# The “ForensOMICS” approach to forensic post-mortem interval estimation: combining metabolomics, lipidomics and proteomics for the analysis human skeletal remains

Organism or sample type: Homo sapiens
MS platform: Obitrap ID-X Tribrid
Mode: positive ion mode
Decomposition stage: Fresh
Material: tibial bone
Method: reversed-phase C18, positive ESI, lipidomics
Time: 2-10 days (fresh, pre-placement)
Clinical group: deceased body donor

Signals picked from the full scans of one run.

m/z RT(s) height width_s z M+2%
658.5633 361 9.7e5 7 1 -
539.7201 361 6.3e5 41 - -
719.5719 363 2.3e6 7 1 14
1080.8000 365 2.9e6 3 1 23
1124.8263 365 2.7e6 3 1 -
682.5995 365 2.6e6 7 - -
832.6365 365 1.7e6 5 - -
782.6515 365 1.7e6 3 - -
1169.8564 365 1.6e6 3 1 -
954.7605 365 1.6e6 23 - -
788.6119 365 1.4e6 6 - -
698.5946 365 1.3e6 16 - -
1184.8472 365 1.3e6 6 - -
1140.8208 365 1.2e6 3 - -
880.6884 365 1.2e6 29 1 -
1053.7714 365 1.0e6 5 - -
754.6203 365 1.0e6 5 - -
717.5234 365 8.8e5 10 - -
1038.7819 365 8.7e5 2 - -
959.7219 365 6.5e5 8 - -
1010.7489 365 6.5e5 4 - -
680.4766 365 6.3e5 13 - -
881.1191 365 6.1e5 14 - -
785.6345 365 5.9e5 3 - -
1021.7762 365 5.8e5 14 - -
596.5112 365 5.8e5 10 - -
967.8007 365 5.7e5 12 - -
820.6687 368 5.8e5 16 - -
1036.7733 368 3.2e6 2 1 -
822.0739 368 2.4e6 3 1 -
1168.8520 368 2.3e6 2 - -
993.7495 368 2.2e6 2 - -
797.6345 368 2.2e6 11 - -
780.6362 368 2.2e6 23 1 -
996.7713 368 2.1e6 14 1 -
836.5903 368 2.0e6 4 - -
949.7228 368 1.9e6 3 - -
981.7808 368 1.7e6 19 - -
1096.7943 368 1.7e6 2 - -
836.6623 368 1.6e6 22 1 -
964.7149 368 1.6e6 3 - -
920.6888 368 1.6e6 3 - -
906.7031 368 1.5e6 9 1 -
794.6153 368 1.5e6 13 - -
644.5477 368 1.5e6 4 1 -
621.7719 368 1.4e6 7 - -
571.4618 368 1.4e6 5 - -
1008.8072 368 1.3e6 18 1 -
1002.7603 368 1.2e6 8 1 -
882.7015 368 1.2e6 2 - -
865.5981 368 1.1e6 3 1 -
672.5782 368 1.1e6 8 1 -
628.4651 368 1.1e6 2 - -
815.0796 368 1.1e6 2 - -
985.7351 368 1.0e6 8 - -
1141.8244 368 1.0e6 5 - -
887.6120 368 1.0e6 2 - -
939.7688 368 9.7e5 3 - -
703.5413 368 9.6e5 5 - -
945.6535 368 9.3e5 4 1 -
876.6959 368 8.8e5 10 - -
783.6555 368 8.5e5 6 - -
1020.7730 368 8.0e5 11 - -
792.6366 368 7.7e5 14 1 -
747.5688 368 7.7e5 3 - -
1185.8507 368 7.5e5 4 - -
926.7283 368 7.2e5 20 - -
665.7986 368 6.8e5 14 - -
986.7601 368 6.8e5 3 1 -
797.4999 368 6.6e5 8 - -
716.5536 368 6.3e5 6 - -
924.7125 368 6.3e5 33 - -
526.3966 368 6.3e5 81 - -
924.6430 368 6.0e5 4 - -
666.4686 368 5.8e5 16 - -
909.6244 368 5.6e5 13 - -
933.7223 368 5.5e5 9 - -
627.1037 368 5.5e5 45 - -
607.7660 369 8.7e5 7 - -
554.3948 369 6.1e5 16 - -
877.6991 371 6.2e5 10 - -
452.3600 371 5.9e5 61 - -
856.6874 372 6.0e5 13 - -
801.5860 373 1.1e6 14 - -
848.6625 374 2.2e6 11 1 -
670.5637 374 1.9e6 10 1 -
828.6055 374 7.7e5 7 - -
699.5980 374 7.6e5 16 - -
804.6062 374 7.5e5 9 - -
959.7365 374 6.4e5 3 - -
523.3375 374 5.6e5 9 - -
821.6350 375 7.1e5 11 - -
548.3949 375 2.3e6 14 - -
378.3596 375 1.1e6 11 - -
524.3761 375 9.7e5 8 - -
866.6012 375 8.8e5 12 - -
633.5079 375 8.7e5 10 - -
469.8642 375 6.9e5 2 - -
859.1054 375 6.4e5 15 - -
820.6316 376 1.0e6 11 - -
